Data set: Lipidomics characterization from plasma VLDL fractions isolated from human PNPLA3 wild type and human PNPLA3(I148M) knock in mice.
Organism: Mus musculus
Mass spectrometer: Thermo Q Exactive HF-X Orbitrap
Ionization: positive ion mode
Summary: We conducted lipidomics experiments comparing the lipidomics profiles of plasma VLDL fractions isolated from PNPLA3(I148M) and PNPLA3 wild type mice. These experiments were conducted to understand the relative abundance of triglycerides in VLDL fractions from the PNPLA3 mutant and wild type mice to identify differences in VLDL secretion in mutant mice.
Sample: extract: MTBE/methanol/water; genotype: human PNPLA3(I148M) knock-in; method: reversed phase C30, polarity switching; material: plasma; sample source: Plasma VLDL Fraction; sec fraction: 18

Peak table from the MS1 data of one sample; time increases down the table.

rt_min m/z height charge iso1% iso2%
19.20 265.1324 1.6e5 - - -
19.20 785.6886 1.3e5 - - -
19.20 368.3160 1.2e5 - - -
19.20 301.1261 9.9e4 - - -
19.21 531.5255 1.4e5 - - -
19.21 706.5947 1.3e5 - - -
19.23 255.2179 2.1e5 - - -
19.23 228.1457 1.3e5 - - -
19.23 761.6718 1.3e5 - - -
19.23 365.1924 1.3e5 - - -
19.24 267.1436 1.3e5 - - -
19.24 337.1606 1.2e5 - - -
19.24 343.2458 1.0e5 - - -
19.26 592.5675 1.6e5 - - -
19.26 513.4198 1.4e5 - - -
19.26 204.1239 1.3e5 - - -
19.27 249.1336 1.4e5 - - -
19.27 518.2599 1.3e5 - - -
19.27 312.1654 1.1e5 - - -
19.29 261.1962 1.5e5 - - -
19.29 637.6247 1.3e5 - - -
19.30 275.1465 1.5e5 - - -
19.30 279.1576 1.5e5 - - -
19.30 251.1254 1.4e5 - - -
19.30 430.3642 1.3e5 - - -
19.32 341.2661 3.8e5 - - -
19.32 561.5723 3.3e5 - - -
19.32 272.1856 1.8e5 - - -
19.32 668.6182 1.3e5 - - -
19.32 224.8977 1.3e5 - - -
19.32 302.2337 1.2e5 - - -
19.32 333.2398 1.2e5 - - -
19.32 265.1265 1.0e5 - - -
19.33 399.3083 4.5e5 - - -
19.33 705.5912 2.3e5 - - -
19.33 293.2086 1.5e5 - - -
19.33 293.1722 1.5e5 - - -
19.33 261.2425 1.3e5 - - -
19.33 233.1536 1.0e5 - - -
19.35 744.6733 2.0e5 - - -
19.35 209.1648 1.8e5 - - -
19.35 279.1440 1.2e5 - - -
19.35 293.1969 1.2e5 - - -
19.35 281.2335 1.1e5 - - -
19.35 672.5264 1.1e5 - - -
19.36 283.0701 1.4e5 - - -
19.36 289.1166 1.3e5 - - -
19.37 966.7550 3.4e5 1 88 -
19.37 665.5999 2.2e5 - - -
19.37 689.6431 2.0e5 - - -
19.37 215.1755 1.8e5 - - -
19.37 562.5757 1.7e5 - - -
19.37 216.1457 1.4e5 - - -
19.37 270.1559 1.2e5 - - -
19.39 437.1933 2.1e5 - - -
19.39 483.2721 1.1e5 - - -
19.42 235.1915 1.5e5 - - -
19.42 274.2014 1.3e5 - - -
19.42 497.4246 1.2e5 - - -
19.43 916.7397 2.0e5 1 82 -
19.43 257.1360 1.7e5 - - -
19.43 688.5212 1.4e5 - - -
19.43 216.1595 1.4e5 - - -
19.43 743.6780 1.2e5 - - -
19.43 315.1225 1.1e5 - - -
19.45 325.2599 1.1e5 - - -
19.45 669.6287 1.1e5 - - -
19.46 840.7088 1.6e5 - - -
19.46 746.6602 1.3e5 - - -
19.46 215.1390 1.2e5 - - -
19.48 311.2557 2.0e5 - - -
19.48 271.1765 1.2e5 - - -
19.48 295.0902 9.9e4 - - -
19.49 968.7585 1.6e5 - - -
19.49 240.1899 1.6e5 - - -
19.49 281.1722 1.5e5 - - -
19.51 496.3849 1.5e5 - - -
19.51 240.1080 1.4e5 - - -
19.51 228.1457 1.3e5 - - -
19.51 788.8953 1.3e5 - - -
19.51 204.1240 1.2e5 - - -
19.51 279.1575 1.1e5 - - -
19.52 634.6336 1.4e5 - - -
19.54 360.3237 1.3e5 - - -
19.54 364.3055 1.1e5 - - -
19.55 291.2538 2.0e5 - - -
19.55 229.1047 1.6e5 - - -
19.55 335.2190 1.4e5 - - -
19.55 466.3754 1.2e5 - - -
19.55 321.2642 1.1e5 - - -
19.55 259.1519 1.1e5 - - -
19.57 219.0859 2.0e5 - - -
19.57 356.2853 1.9e5 - - -
19.57 740.5788 1.5e5 - - -
19.57 458.3397 1.2e5 - - -
19.57 211.1442 1.2e5 - - -
19.57 267.1928 1.1e5 - - -
19.58 947.7107 2.6e5 1 73 -
19.58 866.7244 2.5e5 1 57 -
19.58 791.6920 1.8e5 - - -
